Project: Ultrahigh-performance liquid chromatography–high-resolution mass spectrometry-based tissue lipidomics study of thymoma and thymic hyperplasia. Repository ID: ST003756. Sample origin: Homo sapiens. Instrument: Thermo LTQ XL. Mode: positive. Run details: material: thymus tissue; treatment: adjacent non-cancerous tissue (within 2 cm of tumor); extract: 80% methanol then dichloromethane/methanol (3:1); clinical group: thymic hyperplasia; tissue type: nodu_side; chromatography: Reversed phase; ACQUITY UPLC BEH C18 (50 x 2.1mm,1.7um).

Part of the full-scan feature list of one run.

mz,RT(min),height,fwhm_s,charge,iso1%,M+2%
422.303,5.13,5.9e4,10,1,20,-
369.352,5.13,5.8e4,5,1,23,-
267.983,5.13,2.1e4,8,-,-,-
384.935,5.13,1.5e4,8,-,-,-
336.326,5.13,1.3e4,15,-,-,-
730.569,5.13,1.2e4,9,1,42,-
487.039,5.13,1.1e4,8,-,-,-
274.019,5.13,1.0e4,8,-,-,-
428.388,5.13,1.0e4,8,-,-,-
857.587,5.13,8.2e3,16,-,-,-
105.042,5.15,2.4e4,8,-,-,-
259.966,5.15,1.9e4,8,-,-,-
265.008,5.15,1.9e4,10,-,-,-
434.323,5.15,1.6e4,8,1,23,-
360.324,5.15,1.5e4,8,-,-,-
409.017,5.15,1.3e4,10,-,-,-
370.256,5.15,1.0e4,7,2,53,-
287.074,5.15,9.2e3,11,-,-,-
730.507,5.15,7.1e3,11,-,-,-
412.378,5.16,2.1e4,16,-,-,-
198.302,5.16,1.7e4,7,-,-,-
231.971,5.16,1.4e4,8,-,-,-
283.019,5.16,1.1e4,8,-,-,-
200.168,5.16,1.1e4,14,-,-,-
809.515,5.16,7.4e3,11,-,-,-
431.352,5.18,5.1e4,8,1,15,-
433.367,5.18,2.0e4,8,1,21,-
806.610,5.18,2.0e4,12,-,-,-
806.528,5.18,1.6e4,11,1,63,-
792.553,5.18,1.1e4,9,1,42,-
746.512,5.18,1.0e4,8,-,-,-
432.354,5.18,9.0e3,12,-,-,-
338.332,5.18,8.9e3,17,-,-,-
478.461,5.18,7.6e3,7,1,37,-
828.551,5.18,7.0e3,8,-,-,-
677.559,5.19,4.2e4,10,1,29,7
1042.688,5.19,9.9e3,9,1,52,-
221.060,5.19,7.1e3,22,-,-,-
438.346,5.19,6.8e3,9,-,-,-
272.223,5.19,6.4e3,29,-,-,-
788.521,5.21,2.1e4,12,1,62,-
139.123,5.21,1.5e4,45,-,-,-
897.632,5.21,8.6e3,10,-,-,-
116.082,5.21,7.6e3,27,-,-,-
339.337,5.21,7.4e3,12,-,-,-
918.612,5.21,6.6e3,5,-,-,-
113.107,5.23,5.5e4,285,-,-,-
198.297,5.23,1.5e4,4,-,-,-
324.217,5.23,1.1e4,19,-,-,-
437.345,5.23,9.7e3,45,-,-,-
201.645,5.23,6.5e3,10,-,-,-
766.574,5.24,9.4e3,20,1,52,-
806.600,5.26,2.3e4,11,1,59,-
896.629,5.26,1.3e4,11,-,-,-
338.333,5.26,9.6e3,11,-,-,-
756.524,5.27,1.7e4,9,-,-,-
780.528,5.27,6.6e3,19,-,-,-
385.342,5.31,6.7e3,10,-,-,-
205.075,5.31,6.4e3,9,-,-,-
330.337,5.32,1.6e4,114,-,-,-
198.301,5.32,1.3e4,7,-,-,-
429.418,5.32,1.1e4,13,-,-,-
756.513,5.32,9.0e3,16,-,-,-
756.608,5.32,8.7e3,9,-,-,-
244.191,5.32,8.3e3,40,-,-,-
689.605,5.32,7.6e3,6,-,-,-
225.149,5.32,6.7e3,13,-,-,-
689.583,5.34,1.6e4,10,1,44,-
756.524,5.34,1.5e4,5,1,51,-
689.532,5.34,1.4e4,10,-,-,-
780.581,5.34,8.2e3,11,-,-,-
756.498,5.35,7.6e3,24,-,-,-
756.622,5.37,7.0e3,13,-,-,-
384.371,5.37,6.6e3,16,-,-,-
429.429,5.39,7.0e3,13,-,-,-
692.521,5.40,2.2e4,8,1,27,-
338.335,5.40,1.3e4,15,-,-,-
200.175,5.40,8.9e3,7,-,-,-
100.399,5.40,8.1e3,9,-,-,-
907.529,5.40,6.6e3,10,-,-,-
100.288,5.42,3.1e4,9,-,-,-
756.590,5.42,1.3e4,16,-,-,-
384.336,5.42,1.3e4,8,-,-,-
782.527,5.43,2.0e4,10,1,38,-
200.172,5.43,8.7e3,12,-,-,-
782.686,5.45,8.6e3,12,-,-,-
111.091,5.47,6.4e4,284,-,-,-
182.165,5.47,1.1e4,53,-,-,-
198.303,5.48,1.6e4,11,-,-,-
195.645,5.48,1.1e4,13,-,-,-
452.384,5.48,8.3e3,33,-,-,-
783.624,5.48,7.9e3,14,-,-,-
734.495,5.48,6.6e3,14,-,-,-
783.550,5.50,2.9e4,9,1,23,-
880.634,5.50,2.5e4,10,1,41,-
782.605,5.51,4.6e4,15,1,27,16
116.143,5.51,4.6e4,264,-,-,-
783.605,5.51,2.3e4,8,1,30,-
273.254,5.51,1.5e4,53,-,-,-
804.551,5.51,1.5e4,12,-,-,-
757.583,5.51,1.1e4,26,1,56,-
200.170,5.51,1.1e4,10,-,-,-
782.476,5.51,7.5e3,11,1,40,-
764.558,5.53,4.2e4,12,1,53,9
784.511,5.53,1.9e4,15,1,42,-
782.618,5.53,1.6e4,16,-,-,-
782.659,5.53,1.1e4,7,1,47,-
782.654,5.53,8.2e3,14,1,61,-
715.575,5.54,4.3e4,11,1,40,8
757.594,5.54,9.3e3,17,-,-,-
768.554,5.56,6.1e4,10,1,46,14
833.587,5.56,3.9e4,15,-,-,-
718.538,5.56,2.7e4,16,1,46,-
401.373,5.56,6.9e3,24,-,-,-
810.526,5.58,2.5e4,18,1,49,-
251.144,5.58,1.4e4,290,-,-,-
429.434,5.58,1.0e4,24,-,-,-
473.394,5.58,6.6e3,44,-,-,-
457.436,5.59,2.7e4,46,1,23,-
410.435,5.59,2.0e4,11,1,31,-
384.336,5.59,1.5e4,16,-,-,-
756.523,5.59,1.4e4,21,1,54,-
429.391,5.59,1.2e4,14,-,-,-
122.125,5.59,7.6e3,8,-,-,-
756.614,5.59,7.3e3,16,-,-,-
384.370,5.59,6.2e3,12,-,-,-
756.592,5.61,1.2e4,31,-,-,-
200.171,5.61,1.1e4,14,-,-,-
834.591,5.61,9.9e3,15,-,-,-
429.427,5.61,7.3e3,14,-,-,-
928.590,5.61,6.9e3,14,1,52,-
1040.673,5.62,5.1e4,12,1,60,19
794.568,5.62,1.2e4,18,-,-,-
788.540,5.62,7.2e3,13,1,47,-
431.411,5.64,3.0e4,45,-,-,-
738.506,5.64,2.4e4,10,1,32,-
760.582,5.64,6.5e3,12,1,45,-
200.172,5.66,9.3e3,15,-,-,-
714.542,5.66,7.2e3,15,-,-,-
782.539,5.67,1.4e4,8,-,-,-
795.571,5.69,8.8e3,11,-,-,-
139.123,5.71,1.3e4,6,-,-,-
370.355,5.71,1.2e4,25,-,-,-
198.304,5.72,1.2e4,10,-,-,-
782.523,5.72,6.6e3,12,-,-,-
822.599,5.74,1.4e4,10,-,-,-
631.496,5.74,1.2e4,8,1,42,-
429.417,5.75,2.1e4,29,-,-,-
429.396,5.75,1.5e4,12,1,26,-
756.534,5.75,1.2e4,9,-,-,-
586.437,5.75,1.1e4,8,1,33,-
369.352,5.77,5.2e4,15,-,-,-
772.527,5.77,1.9e4,10,1,51,-
427.389,5.77,1.7e4,49,-,-,-
836.541,5.77,6.4e3,15,1,46,-
494.492,5.79,7.7e3,9,-,-,-
756.580,5.80,8.9e3,8,-,-,-
742.564,5.82,1.5e4,13,-,-,-
745.577,5.82,8.0e3,5,-,-,-
790.575,5.84,6.9e4,12,1,42,10
782.611,5.84,8.0e3,9,-,-,-
443.420,5.85,8.9e3,35,-,-,-
429.436,5.85,8.2e3,16,-,-,-
786.528,5.87,5.4e4,19,-,-,-
338.321,5.87,6.7e3,23,-,-,-
714.507,5.88,3.8e4,12,1,44,11
767.686,5.88,1.8e4,23,-,-,-
809.570,5.88,1.5e4,11,-,-,-
198.298,5.88,1.4e4,9,-,-,-
429.392,5.88,1.1e4,17,-,-,-
401.410,5.88,6.4e3,17,-,-,-
1195.820,5.90,7.3e3,10,-,-,-
807.533,5.90,6.4e3,8,-,-,-
790.538,5.90,6.2e3,15,-,-,-
806.603,5.92,1.7e4,11,1,44,-
807.602,5.92,8.5e3,10,-,-,-
806.514,5.92,7.6e3,8,-,-,-
806.627,5.92,7.1e3,9,1,64,-
806.640,5.92,6.4e3,12,1,46,-
722.511,5.93,1.9e4,11,-,-,-
443.395,5.93,1.3e4,42,-,-,-
1041.703,5.95,2.5e4,11,1,68,21
720.572,5.95,1.4e4,8,-,-,-
708.511,5.95,9.2e3,29,1,61,-
806.500,5.95,7.9e3,11,-,-,-
828.550,5.95,6.4e3,12,-,-,-
858.599,5.96,2.9e4,9,1,53,22
554.478,5.96,1.3e4,8,1,42,-
768.690,5.96,1.0e4,18,-,-,-
792.589,6.01,3.4e4,11,1,45,17
429.419,6.03,1.2e4,31,-,-,-
750.562,6.03,7.6e3,11,-,-,-
572.442,6.05,8.2e3,10,-,-,-
789.667,6.05,7.0e3,6,1,45,-
555.545,6.05,6.3e3,6,-,-,-
890.574,6.06,2.4e4,8,1,50,20
841.523,6.08,9.0e3,31,-,-,-
703.660,6.09,4.2e4,14,-,-,-
703.726,6.09,2.6e4,13,-,-,-
200.168,6.09,1.4e4,7,-,-,-
703.944,6.09,7.9e3,7,3,75,-
800.671,6.09,7.0e3,40,-,-,-
391.778,6.09,6.4e3,17,2,65,-
703.486,6.11,3.5e4,11,1,49,25
704.517,6.11,3.5e4,9,1,32,24
704.628,6.11,3.2e4,12,-,-,-
703.697,6.11,2.9e4,5,-,-,-
371.265,6.11,2.7e4,13,2,54,-
685.566,6.11,2.0e4,16,1,44,-
705.605,6.11,1.9e4,4,-,-,-
1066.834,6.11,1.7e4,8,-,-,-
716.555,6.11,1.6e4,10,2,48,-
704.490,6.11,1.6e4,12,1,51,-
703.325,6.11,1.1e4,14,1,47,42
703.881,6.11,9.7e3,12,3,75,-
703.293,6.11,9.7e3,16,2,127,-
703.934,6.11,9.5e3,9,3,79,-
703.211,6.11,9.3e3,13,-,-,-
702.576,6.11,8.8e3,11,2,47,-
703.230,6.11,8.1e3,11,-,-,-
704.850,6.11,7.3e3,9,-,-,-
704.830,6.11,7.3e3,12,2,66,-
715.551,6.13,4.0e4,10,2,87,-
722.546,6.13,3.4e4,9,2,94,-
176.022,6.13,1.9e4,10,-,-,-
703.305,6.13,1.4e4,11,2,121,-
715.056,6.13,1.2e4,7,-,-,-
771.548,6.13,9.7e3,11,-,-,-
703.949,6.13,9.6e3,13,3,64,-
703.261,6.13,9.0e3,11,-,-,-
704.058,6.13,8.9e3,8,-,-,-
704.004,6.13,7.3e3,7,3,115,-
704.019,6.13,7.2e3,9,-,-,-
703.141,6.13,6.6e3,6,-,-,-
707.556,6.14,2.6e4,7,-,-,-
704.664,6.14,1.8e4,14,1,41,-
704.483,6.14,1.6e4,9,1,51,-
176.147,6.14,1.4e4,19,-,-,-
703.346,6.14,1.3e4,11,2,81,-
703.911,6.14,1.3e4,7,2,90,-
703.892,6.14,1.2e4,8,3,72,-
705.750,6.14,1.2e4,14,1,47,-
703.314,6.14,1.0e4,13,2,132,-
429.422,6.14,1.0e4,9,-,-,-
703.176,6.14,1.0e4,6,1,67,-
1065.849,6.14,9.6e3,6,-,-,-
1115.331,6.14,9.4e3,6,-,-,-
703.240,6.14,9.1e3,10,-,-,-
703.979,6.14,8.7e3,10,2,138,-
703.200,6.14,8.4e3,11,1,72,-
703.997,6.14,7.0e3,12,3,121,-
704.152,6.14,6.7e3,11,-,-,-
704.026,6.14,6.6e3,10,3,91,-
704.237,6.14,6.6e3,9,2,126,-
773.538,6.16,7.3e4,14,-,-,-
175.896,6.16,3.2e4,17,2,15,-
1066.852,6.16,1.8e4,8,-,-,-
704.448,6.16,1.5e4,14,1,41,-
703.824,6.16,1.3e4,13,2,66,-
703.335,6.16,1.1e4,7,2,102,-
704.011,6.16,9.4e3,10,3,89,-
703.271,6.16,9.0e3,7,1,66,62
1073.830,6.16,8.3e3,7,2,175,-
703.249,6.16,8.1e3,9,-,-,-
704.122,6.16,8.0e3,6,3,181,-
703.162,6.16,7.9e3,8,1,69,69
1074.352,6.16,6.9e3,7,-,-,-
698.190,6.16,6.9e3,13,-,-,-
704.247,6.16,6.8e3,9,2,123,-
703.643,6.17,7.0e4,13,1,40,10
703.458,6.17,3.0e4,15,1,63,20
1067.338,6.17,2.5e4,9,2,70,-
198.299,6.17,2.2e4,12,-,-,-
703.766,6.17,2.2e4,12,1,46,15
723.550,6.17,1.7e4,7,-,-,-
703.808,6.17,1.6e4,12,1,32,-
742.532,6.17,1.6e4,11,-,-,-
703.900,6.17,1.3e4,12,2,97,-
788.530,6.17,1.1e4,13,-,-,-
728.518,6.17,9.6e3,11,-,-,-
703.970,6.17,8.9e3,7,2,135,-
966.200,6.17,8.0e3,7,-,-,-
704.034,6.17,7.4e3,11,3,123,-
703.987,6.17,7.1e3,13,-,-,-
701.566,6.17,7.0e3,22,-,-,-
709.028,6.17,6.8e3,12,-,-,-
703.626,6.19,7.3e4,14,1,48,13
704.618,6.19,4.6e4,11,1,20,-
703.688,6.19,2.6e4,13,-,-,-
703.437,6.19,1.9e4,13,3,101,-
703.423,6.19,1.8e4,12,3,125,-
703.378,6.19,1.5e4,12,3,145,-
703.368,6.19,1.4e4,12,2,67,-
714.556,6.19,1.2e4,14,-,-,-
184.073,6.19,1.0e4,14,-,-,-
704.441,6.19,9.7e3,11,3,103,-
703.191,6.19,8.2e3,11,-,-,-
704.736,6.19,7.7e3,7,-,-,-
704.190,6.19,7.2e3,11,-,-,-
703.118,6.19,7.2e3,7,-,-,-
716.067,6.19,6.3e3,6,-,-,-
774.541,6.20,2.8e4,17,1,33,-
200.170,6.20,1.6e4,7,-,-,-
703.847,6.20,1.5e4,10,2,44,-
907.515,6.20,1.0e4,19,-,-,-
703.920,6.20,9.7e3,12,2,87,-
686.569,6.20,8.5e3,12,-,-,-
845.616,6.20,7.4e3,15,-,-,-
708.558,6.20,7.1e3,12,-,-,-
858.614,6.20,7.0e3,9,-,-,-
704.141,6.20,7.0e3,11,-,-,-
787.529,6.22,2.9e4,44,-,-,-
705.611,6.22,1.4e4,11,-,-,-
794.570,6.22,6.2e3,6,-,-,-
776.579,6.23,1.0e4,9,1,43,-
703.956,6.23,1.0e4,9,2,94,-
704.721,6.23,9.7e3,15,-,-,-
884.605,6.23,7.8e3,10,-,-,-
772.551,6.23,7.6e3,12,-,-,-
704.525,6.25,2.2e4,5,-,-,-
518.492,6.25,1.6e4,6,-,-,-
844.612,6.25,7.5e3,8,-,-,-
703.488,6.26,1.9e4,8,-,-,-
581.561,6.26,1.4e4,7,-,-,-
558.486,6.26,8.5e3,8,-,-,-
698.559,6.26,8.0e3,4,-,-,-
704.608,6.28,4.2e4,7,-,-,-
443.395,6.28,7.4e3,8,-,-,-
689.560,6.29,2.6e4,12,-,-,-
144.102,6.29,7.3e3,8,-,-,-
427.389,6.29,6.7e3,21,-,-,-
770.509,6.29,6.6e3,19,-,-,-
198.300,6.31,2.5e4,9,-,-,-
782.420,6.31,1.4e4,16,-,-,-
755.554,6.31,1.3e4,10,-,-,-
429.415,6.31,1.2e4,7,-,-,-
223.149,6.31,1.0e4,23,-,-,-
768.591,6.32,6.3e4,19,1,44,-
782.619,6.32,5.8e4,11,1,49,32
782.517,6.32,5.5e4,12,1,47,-
424.451,6.32,2.0e4,5,-,-,-
754.535,6.32,1.9e4,16,-,-,-
733.581,6.32,1.3e4,10,-,-,-
782.736,6.32,1.3e4,14,-,-,-
783.690,6.32,1.3e4,5,-,-,-
782.309,6.32,1.3e4,5,-,-,-
750.534,6.32,1.2e4,14,-,-,-
782.825,6.32,9.9e3,11,-,-,-
782.283,6.32,8.9e3,14,-,-,-
870.542,6.32,6.9e3,9,-,-,-
785.596,6.34,2.7e4,10,-,-,-
782.370,6.34,1.4e4,9,3,121,-
690.564,6.34,1.2e4,10,-,-,-
782.869,6.34,1.2e4,12,-,-,-
782.334,6.34,1.1e4,5,3,184,-
785.120,6.34,1.0e4,9,-,-,-
762.047,6.34,8.8e3,14,-,-,-
195.770,6.34,8.7e3,10,-,-,-
782.836,6.34,8.5e3,7,1,72,-
783.294,6.34,7.9e3,8,-,-,-
792.541,6.34,7.4e3,8,-,-,-
183.141,6.34,6.8e3,18,-,-,-
898.536,6.36,1.9e4,12,1,52,-
782.256,6.36,1.2e4,7,2,122,-
1165.908,6.36,1.1e4,11,1,56,-
732.495,6.36,1.1e4,13,-,-,-
801.540,6.36,1.1e4,11,-,-,-
782.324,6.36,9.7e3,9,3,211,-
866.520,6.36,9.4e3,13,-,-,-
198.297,6.37,2.9e4,10,-,-,-
732.522,6.37,2.3e4,9,1,52,-
783.690,6.37,1.3e4,8,-,-,-
783.743,6.37,1.0e4,5,-,-,-
732.609,6.37,9.8e3,12,-,-,-
732.617,6.37,9.5e3,18,-,-,-
793.563,6.37,9.1e3,10,2,88,-
185.377,6.37,8.1e3,16,-,-,-
782.886,6.37,7.9e3,4,2,115,-
790.536,6.39,4.7e4,12,1,56,-
706.556,6.39,1.5e4,8,-,-,-
755.051,6.39,1.4e4,15,1,61,-
195.896,6.39,1.4e4,13,-,-,-
782.814,6.39,1.2e4,8,2,56,-
410.761,6.39,1.2e4,9,-,-,-
782.921,6.39,1.0e4,9,2,93,-
782.210,6.39,9.4e3,9,-,-,-
715.554,6.39,8.9e3,10,-,-,-
782.295,6.39,8.3e3,9,2,130,-
1146.329,6.39,7.9e3,9,-,-,-
315.487,6.39,7.7e3,11,-,-,-
782.939,6.39,7.4e3,8,-,-,-
782.638,6.40,4.9e4,13,1,54,18
195.645,6.40,2.9e4,15,-,-,-
820.523,6.40,2.7e4,13,1,33,-
200.170,6.40,2.2e4,6,-,-,-
830.565,6.40,1.7e4,12,-,-,-
966.173,6.40,1.2e4,12,-,-,-
724.517,6.40,9.6e3,10,-,-,-
786.543,6.40,8.0e3,9,-,-,-
618.352,6.40,7.5e3,12,-,-,-
